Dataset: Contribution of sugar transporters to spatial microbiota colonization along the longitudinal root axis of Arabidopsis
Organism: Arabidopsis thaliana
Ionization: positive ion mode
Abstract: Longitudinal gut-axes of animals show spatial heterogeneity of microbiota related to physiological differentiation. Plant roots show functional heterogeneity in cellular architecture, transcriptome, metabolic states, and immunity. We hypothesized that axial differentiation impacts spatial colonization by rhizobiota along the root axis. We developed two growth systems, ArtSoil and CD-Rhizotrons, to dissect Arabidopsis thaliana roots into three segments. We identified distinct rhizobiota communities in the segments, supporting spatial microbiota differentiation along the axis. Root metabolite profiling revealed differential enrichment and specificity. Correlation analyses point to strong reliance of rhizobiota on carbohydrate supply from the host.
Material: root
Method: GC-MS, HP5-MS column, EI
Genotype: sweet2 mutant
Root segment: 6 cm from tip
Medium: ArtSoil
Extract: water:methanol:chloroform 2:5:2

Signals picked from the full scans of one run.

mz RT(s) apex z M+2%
104.0 400 2.1e3 - -
187.1 400 1.3e4 1 9
103.0 400 1.1e4 - -
100.0 401 4.6e3 - -
94.1 401 2.6e3 - -
191.0 401 2.5e3 - -
190.1 401 6.8e3 - -
218.0 401 3.8e3 - -
204.0 402 5.4e3 1 12
217.0 404 2.1e3 - -
117.0 407 4.0e3 - -
155.0 407 2.1e3 - -
278.1 411 1.8e4 1 17
105.0 411 1.4e4 - -
205.0 411 1.3e4 - -
88.0 411 1.2e4 - -
133.1 411 6.6e3 - -
151.0 411 5.5e3 - -
206.0 411 3.6e3 - -
193.0 411 3.2e3 - -
189.0 411 2.5e3 - -
146.0 411 2.5e3 - -
221.1 412 1.8e4 1 15
103.0 412 9.1e3 - -
209.0 412 4.2e3 - -
191.0 412 4.1e3 1 -
119.0 412 2.1e3 - -
204.1 412 5.5e3 - -
176.0 412 4.0e3 - -
106.0 412 3.4e3 - -
104.0 412 3.2e3 - -
93.0 412 4.4e3 - -
71.1 412 3.7e3 - -
109.0 412 2.6e3 - -
113.1 412 2.4e3 - -
87.1 412 1.8e4 - -
139.1 412 1.5e4 - -
82.1 412 1.4e4 - -
96.1 412 1.2e4 - -
122.1 412 1.1e4 - -
